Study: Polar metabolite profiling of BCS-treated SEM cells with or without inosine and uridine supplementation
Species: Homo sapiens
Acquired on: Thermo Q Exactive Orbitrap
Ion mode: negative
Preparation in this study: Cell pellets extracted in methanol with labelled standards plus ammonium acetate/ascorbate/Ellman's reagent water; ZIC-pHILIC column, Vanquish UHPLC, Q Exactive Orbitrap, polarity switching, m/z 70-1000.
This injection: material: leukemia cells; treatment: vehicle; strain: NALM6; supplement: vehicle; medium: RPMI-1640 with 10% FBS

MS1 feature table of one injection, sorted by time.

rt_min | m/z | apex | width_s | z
9.85 | 373.022 | 2.4e5 | 12 | -
9.85 | 259.046 | 2.2e5 | 20 | -
9.85 | 114.057 | 2.0e5 | 15 | -
9.85 | 315.017 | 1.8e5 | 13 | -
9.85 | 393.981 | 1.3e5 | 9 | -
9.85 | 278.998 | 7.7e4 | 9 | -
9.87 | 365.036 | 1.3e6 | 14 | 1
9.87 | 303.036 | 7.5e5 | 20 | 1
9.87 | 467.085 | 4.3e5 | 16 | -
9.87 | 273.073 | 3.0e5 | 10 | -
9.87 | 347.002 | 2.5e5 | 9 | -
9.87 | 579.102 | 2.2e5 | 9 | -
9.87 | 536.057 | 1.4e5 | 9 | -
9.87 | 538.073 | 1.2e5 | 12 | -
9.87 | 124.009 | 1.2e5 | 9 | -
9.87 | 520.062 | 1.0e5 | 7 | -
9.87 | 288.975 | 8.8e4 | 16 | -
9.87 | 343.008 | 6.2e4 | 5 | -
9.89 | 321.046 | 1.4e6 | 13 | -
9.89 | 480.982 | 4.0e5 | 21 | -
9.89 | 174.014 | 3.2e5 | 21 | -
9.89 | 481.064 | 2.4e5 | 17 | -
9.89 | 395.064 | 1.6e5 | 21 | -
9.89 | 281.051 | 1.4e5 | 24 | -
9.89 | 202.037 | 1.1e5 | 14 | -
9.89 | 466.089 | 1.0e5 | 9 | -
9.89 | 95.014 | 8.5e4 | 7 | -
9.91 | 389.017 | 5.9e5 | 10 | 1
9.91 | 539.069 | 4.2e5 | 17 | -
9.91 | 427.042 | 3.3e5 | 10 | -
9.91 | 247.046 | 2.5e5 | 12 | -
9.91 | 157.016 | 1.9e5 | 7 | -
9.91 | 391.088 | 1.6e5 | 14 | -
9.91 | 203.068 | 1.6e5 | 12 | -
9.91 | 388.021 | 1.5e5 | 12 | -
9.91 | 195.031 | 1.4e5 | 8 | -
9.91 | 172.959 | 1.3e5 | 21 | -
9.91 | 248.973 | 9.6e4 | 10 | -
9.91 | 425.094 | 9.0e4 | 10 | -
9.91 | 115.042 | 8.8e4 | 26 | -
